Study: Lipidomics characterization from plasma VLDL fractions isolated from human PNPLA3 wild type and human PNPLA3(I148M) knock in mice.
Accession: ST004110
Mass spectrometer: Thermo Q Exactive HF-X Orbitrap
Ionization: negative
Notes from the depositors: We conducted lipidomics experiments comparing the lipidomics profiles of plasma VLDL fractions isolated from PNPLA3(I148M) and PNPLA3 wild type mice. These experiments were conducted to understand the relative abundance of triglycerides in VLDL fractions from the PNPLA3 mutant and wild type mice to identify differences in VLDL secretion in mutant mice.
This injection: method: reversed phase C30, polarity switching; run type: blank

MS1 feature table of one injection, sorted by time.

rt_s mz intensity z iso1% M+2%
1102 301.525 8.2e4 - - -
1102 624.861 7.1e4 - - -
1102 228.905 4.9e4 - - -
1102 232.932 1.2e5 - - -
1102 536.929 1.1e5 - - -
1102 690.955 7.4e4 - - -
1102 241.095 6.9e4 - - -
1103 758.942 7.6e4 - - -
1103 371.168 6.2e4 - - -
1104 656.823 1.0e5 - - -
1104 731.623 6.6e4 - - -
1106 375.164 6.8e4 - - -
1107 248.937 1.5e5 - - -
1107 225.897 7.8e4 - - -
1108 482.466 8.7e4 - - -
1108 425.400 8.0e4 - - -
1108 249.120 8.0e4 - - -
1108 500.439 6.6e4 - - -
1108 229.108 4.6e4 - - -
1109 280.090 1.1e5 - - -
1109 656.886 6.3e4 - - -
1109 443.151 1.1e5 - - -
1109 1001.842 1.0e5 - - -
1109 540.858 9.8e4 - - -
1109 411.385 8.9e4 - - -
1110 1079.857 1.5e5 1 73 -
1110 991.903 9.2e4 - - -
1110 372.127 8.0e4 - - -
1110 292.091 6.8e4 - - -
1111 313.046 8.2e4 - - -
1111 219.098 8.1e4 - - -
1111 772.958 7.8e4 - - -
1112 568.893 9.9e4 - - -
1112 552.943 8.3e4 - - -
1112 719.587 6.7e4 - - -
1112 301.525 6.4e4 - - -
1113 496.483 1.0e5 - - -
1113 365.135 5.9e4 - - -
1114 224.904 1.5e5 - - -
1114 243.060 1.1e5 - - -
1114 231.110 9.6e4 - - -
1114 266.910 9.1e4 - - -
1114 273.120 8.6e4 - - -
1114 528.470 8.5e4 - - -
1114 550.880 8.4e4 - - -
1114 565.557 7.6e4 - - -
1114 374.907 7.4e4 - - -
1114 743.595 6.4e4 - - -
1115 245.989 6.1e4 - - -
1116 567.537 8.1e4 - - -
1116 550.945 8.9e4 - - -
1116 238.008 7.9e4 - - -
1116 248.928 7.5e4 - - -
1117 840.946 9.6e4 - - -
1117 371.169 7.3e4 - - -
1118 539.505 1.3e5 - - -
1118 280.090 1.1e5 - - -
1118 701.585 1.0e5 - - -
1118 483.443 8.7e4 - - -
1118 225.897 6.5e4 - - -
1118 442.895 6.2e4 - - -
1119 439.416 1.3e5 - - -
1119 249.214 8.7e4 - - -
1119 230.041 8.3e4 - - -
1119 266.910 7.7e4 - - -
1120 798.607 1.0e5 - - -
1121 536.864 7.7e4 - - -
1121 367.907 6.8e4 - - -
1123 362.876 1.1e5 - - -
1123 352.854 7.9e4 - - -
1123 203.021 7.4e4 - - -
1123 372.127 6.7e4 - - -
1124 743.595 8.6e4 - - -
1124 484.955 7.6e4 - - -
1124 244.107 7.2e4 - - -
1124 285.967 6.6e4 - - -
1124 239.074 6.4e4 - - -
1124 232.932 1.2e5 - - -
1124 230.097 1.0e5 - - -
1124 482.957 8.2e4 - - -
1124 582.881 6.2e4 - - -
1125 510.497 8.4e4 - - -
1125 772.958 8.1e4 - - -
1125 510.883 6.3e4 - - -
1126 656.822 8.8e4 - - -
1126 511.474 7.4e4 - - -
1126 582.909 5.4e4 - - -
1127 793.630 8.0e4 - - -
1127 736.586 7.8e4 - - -
1127 425.400 7.7e4 - - -
1127 690.955 7.4e4 - - -
1127 262.990 7.2e4 - - -
1127 427.156 6.9e4 - - -
1127 314.109 6.1e4 - - -
1128 249.023 1.5e5 - - -
1128 250.159 1.0e5 - - -
1128 208.073 9.1e4 - - -
1128 550.944 8.5e4 - - -
1128 344.091 7.0e4 - - -
1128 611.561 5.6e4 - - -
1130 595.568 7.0e4 - - -
1130 374.907 6.6e4 - - -
1131 369.103 1.2e5 - - -
1131 248.827 9.0e4 - - -
1131 247.796 8.7e4 - - -
1131 556.501 6.4e4 - - -
1131 371.169 7.0e4 - - -
1132 400.108 5.7e4 - - -
1135 356.901 1.3e5 - - -
1135 207.931 8.7e4 - - -
1135 709.647 8.1e4 - - -
1135 258.917 7.7e4 - - -
1136 484.955 9.7e4 - - -
1136 560.876 8.5e4 - - -
1136 524.513 8.4e4 - - -
1137 230.041 8.9e4 - - -
1137 236.106 6.5e4 - - -
1138 230.097 9.0e4 - - -
1138 455.411 7.7e4 - - -
1138 538.529 6.6e4 - - -
1138 736.586 6.4e4 - - -
1138 540.858 9.5e4 - - -
1138 511.474 6.7e4 - - -
1139 514.894 1.1e5 - - -
1139 427.971 1.0e5 - - -
1139 385.939 1.0e5 - - -
1139 300.081 9.8e4 - - -
1139 292.090 8.3e4 - - -
1140 798.607 1.0e5 - - -
1140 483.442 9.5e4 - - -
1140 425.400 8.8e4 - - -
1140 552.545 7.8e4 - - -
1140 399.961 7.1e4 - - -
1141 329.158 1.1e5 - - -
1141 273.120 9.6e4 - - -
1141 238.932 7.7e4 - - -
1142 278.111 1.0e5 - - -
1142 439.889 7.8e4 - - -
1142 396.891 6.7e4 - - -
1143 414.124 8.1e4 - - -
1143 582.908 8.1e4 - - -
1143 257.126 7.8e4 - - -
1143 323.036 7.7e4 - - -
1144 317.966 8.7e4 - - -
1144 301.525 6.4e4 - - -
1145 554.874 1.0e5 - - -
1145 264.934 8.0e4 - - -
1145 582.882 6.4e4 - - -
1145 511.473 8.4e4 - - -
1145 652.829 8.2e4 - - -
1146 248.730 1.1e5 - - -
1146 719.587 7.8e4 - - -
1146 731.623 6.7e4 - - -
1146 375.164 6.7e4 - - -
1147 245.989 8.7e4 - - -
1147 510.498 6.1e4 - - -
1148 496.482 7.8e4 - - -
1148 241.095 6.6e4 - - -
1148 209.927 5.6e4 - - -
1148 230.097 5.0e4 - - -
1149 224.900 1.5e5 - - -
1149 362.876 9.5e4 - - -
1149 565.557 8.6e4 - - -
1149 238.008 7.8e4 - - -
1149 374.907 7.5e4 - - -
1150 656.886 8.7e4 - - -
1150 225.897 7.1e4 - - -
1150 1029.871 5.6e4 - - -
1151 543.027 6.9e4 - - -
1151 442.894 6.8e4 - - -
1151 457.167 5.7e4 - - -
1152 355.087 1.1e5 - - -
1153 920.952 8.5e4 - - -
1153 371.901 1.3e5 - - -
1153 624.859 7.8e4 - - -
1154 556.501 9.0e4 - - -
1154 510.882 7.9e4 - - -
1154 485.420 5.4e4 - - -
1155 656.823 9.9e4 - - -
1155 690.955 9.1e4 - - -
1155 286.116 6.1e4 - - -
1156 386.130 8.6e4 - - -
1156 385.939 8.1e4 - - -
1156 640.810 5.4e4 - - -
1157 208.073 8.9e4 - - -
1157 276.104 6.1e4 - - -
1158 306.919 1.1e5 - - -
1158 300.082 8.1e4 - - -
1158 421.942 6.6e4 - - -
1159 294.954 1.4e5 - - -
1159 203.021 8.0e4 - - -
1159 253.089 7.1e4 - - -
1160 550.880 7.7e4 - - -
1160 500.439 9.0e4 - - -
1160 510.497 5.8e4 - - -
1160 365.134 5.4e4 - - -
1161 346.997 9.1e4 - - -
1161 285.967 8.3e4 - - -
1161 582.881 7.6e4 - - -
1162 249.010 1.4e5 - - -
1162 212.910 1.4e5 - - -
1162 484.955 7.5e4 - - -
1162 584.533 6.6e4 - - -
1163 446.906 1.6e5 - - -
1163 248.729 1.1e5 - - -
1163 202.918 1.1e5 - - -
1163 292.090 1.1e5 - - -
1163 656.886 8.8e4 - - -
1163 554.874 8.6e4 - - -
1163 230.097 7.9e4 - - -
1163 344.091 7.1e4 - - -
1163 384.083 5.9e4 - - -
1164 219.098 1.0e5 - - -
1164 248.829 9.7e4 - - -
1164 701.584 8.6e4 - - -
1164 541.483 7.1e4 - - -
1164 624.860 6.5e4 - - -
1165 455.410 8.7e4 - - -
1165 579.572 8.4e4 - - -
1165 595.568 7.0e4 - - -
1166 538.861 1.2e5 - - -
1166 230.041 8.7e4 - - -
1166 285.909 7.8e4 - - -
1166 798.606 7.2e4 - - -
1166 304.914 5.1e4 - - -
1167 467.948 9.8e4 - - -
1167 511.474 8.7e4 - - -
1167 257.125 7.7e4 - - -
1167 482.957 7.1e4 - - -
1168 399.960 1.1e5 - - -
1168 372.127 9.5e4 - - -
1168 249.119 8.7e4 - - -
1168 483.443 8.6e4 - - -
1168 238.008 6.3e4 - - -
1169 224.903 1.6e5 - - -
1169 253.089 1.1e5 - - -
1169 414.124 8.4e4 - - -
1169 231.048 7.4e4 - - -
1169 229.108 5.0e4 - - -
1170 208.049 5.9e4 - - -
1171 247.983 6.9e4 - - -
1171 552.942 6.7e4 - - -
1171 301.525 6.1e4 - - -
1172 313.047 8.4e4 - - -
1172 719.587 7.3e4 - - -
1173 654.826 1.1e5 - - -
1173 536.929 1.0e5 - - -
1173 374.907 8.0e4 - - -
1173 400.108 7.8e4 - - -
1173 758.942 5.8e4 - - -
1174 425.401 8.1e4 - - -
1174 367.907 7.3e4 - - -
1174 498.784 6.1e4 - - -
1175 241.095 1.0e5 - - -
1175 212.911 8.7e4 - - -
1175 203.020 6.9e4 - - -
1176 266.910 9.4e4 - - -
1176 656.886 7.3e4 - - -
1177 567.536 1.2e5 - - -
1177 280.090 1.1e5 - - -
1177 840.946 9.3e4 - - -
1177 514.921 5.7e4 - - -
1178 428.101 8.4e4 - - -
1178 371.168 6.7e4 - - -
1179 510.883 5.8e4 - - -
1179 323.036 5.3e4 - - -
1180 793.629 6.7e4 - - -
1180 307.109 5.5e4 - - -
1182 595.568 8.6e4 - - -
1182 550.880 8.1e4 - - -
1182 213.099 5.3e4 - - -
1183 250.964 9.7e4 - - -
1183 763.605 8.1e4 - - -
1183 536.864 8.0e4 - - -
1183 244.107 7.8e4 - - -
1183 286.116 6.4e4 - - -
1184 317.965 1.0e5 - - -
1185 554.873 9.5e4 - - -
1186 344.091 8.0e4 - - -
1187 500.439 1.0e5 - - -
1187 212.911 7.3e4 - - -
1187 367.907 7.2e4 - - -
1187 1029.875 6.1e4 - - -
1187 361.148 5.7e4 - - -
1188 371.901 1.2e5 - - -
1188 840.945 8.1e4 - - -
1189 736.586 1.0e5 - - -
1189 244.107 7.0e4 - - -
1190 253.089 8.8e4 - - -
1190 538.529 7.7e4 - - -
1190 758.942 7.3e4 - - -
1191 772.958 9.7e4 - - -
1191 219.098 8.1e4 - - -
1191 249.214 7.8e4 - - -
1191 427.156 7.1e4 - - -
1191 236.930 1.4e5 - - -
1191 482.957 7.4e4 - - -
1191 612.564 6.7e4 - - -
1192 313.047 9.1e4 - - -
1193 536.929 8.1e4 - - -
1193 442.895 7.0e4 - - -
1195 224.899 1.6e5 - - -
1195 248.949 1.5e5 - - -
1195 593.589 8.3e4 - - -
1195 457.167 7.0e4 - - -
1195 511.474 6.5e4 - - -
1195 334.026 6.3e4 - - -
1195 228.982 5.1e4 - - -
1196 514.893 1.0e5 - - -
1196 238.008 7.3e4 - - -
1196 421.942 7.0e4 - - -
1197 262.989 9.6e4 - - -
1197 292.090 9.2e4 - - -
1197 204.970 6.0e4 - - -
1198 248.937 1.4e5 - - -
1198 229.108 6.6e4 - - -
1198 624.859 6.4e4 - - -
1198 483.442 9.0e4 - - -
1198 213.099 6.5e4 - - -
1198 524.513 6.5e4 - - -
1199 439.889 7.1e4 - - -
1200 582.909 7.9e4 - - -
1200 455.411 7.7e4 - - -
1200 258.917 6.9e4 - - -
1200 652.828 6.1e4 - - -
1201 543.027 9.5e4 - - -
1201 304.126 6.5e4 - - -
1201 376.068 6.4e4 - - -
1201 623.599 4.8e4 - - -
1203 225.897 7.8e4 - - -
1204 743.595 8.5e4 - - -
1204 793.630 8.1e4 - - -
1204 342.053 6.1e4 - - -
1205 248.829 1.0e5 - - -
1205 212.910 9.9e4 - - -
1205 411.385 8.2e4 - - -
1205 541.483 8.1e4 - - -
1205 245.989 7.1e4 - - -
1205 455.151 1.1e5 - - -
1205 490.859 6.2e4 - - -
1205 315.142 6.0e4 - - -
1206 374.907 1.1e5 - - -
1206 758.943 7.7e4 - - -
1206 427.156 5.7e4 - - -
1208 709.647 1.2e5 - - -
1208 362.941 9.8e4 - - -
1208 498.784 9.3e4 - - -
1208 230.097 7.4e4 - - -
1208 399.960 6.7e4 - - -
1208 301.526 6.6e4 - - -
1208 920.952 5.8e4 - - -
1209 285.967 8.5e4 - - -
1209 656.823 8.4e4 - - -
1209 208.072 7.6e4 - - -
1209 736.586 7.2e4 - - -
1210 203.020 7.4e4 - - -
1210 219.098 7.0e4 - - -
1211 227.028 1.2e5 - - -
1211 357.153 1.2e5 - - -
1211 294.179 8.3e4 - - -
1211 484.955 5.7e4 - - -
1211 511.474 5.6e4 - - -
1212 362.876 8.9e4 - - -
1212 428.101 8.5e4 - - -
1212 538.926 7.4e4 - - -
1212 793.629 6.3e4 - - -
1212 510.882 6.2e4 - - -
1212 331.113 6.1e4 - - -
1213 737.581 6.8e4 - - -
1213 569.514 8.9e4 - - -
1213 612.564 7.1e4 - - -
1215 249.214 8.6e4 - - -
1215 607.604 7.3e4 - - -
1215 656.886 7.2e4 - - -
1215 514.894 6.6e4 - - -
1216 593.588 8.6e4 - - -
1217 414.125 1.1e5 - - -
1217 262.989 8.8e4 - - -
1217 455.411 8.1e4 - - -
1217 397.369 6.0e4 - - -
1217 582.909 5.7e4 - - -
1218 484.955 8.6e4 - - -
1218 439.889 7.8e4 - - -
1218 285.909 7.8e4 - - -
1218 623.599 7.2e4 - - -
1219 264.934 9.1e4 - - -
1219 229.107 5.8e4 - - -
1220 595.568 1.0e5 - - -
1220 213.099 6.9e4 - - -
1220 743.595 6.2e4 - - -
1221 250.159 1.2e5 - - -
1221 756.945 1.1e5 - - -
1221 543.027 8.9e4 - - -
1221 317.965 8.3e4 - - -
1222 551.541 1.6e5 1 57 -
1222 540.858 8.8e4 - - -
1222 482.957 8.3e4 - - -
1222 640.596 6.6e4 - - -
1222 257.125 5.6e4 - - -
1223 566.560 6.4e4 - - -
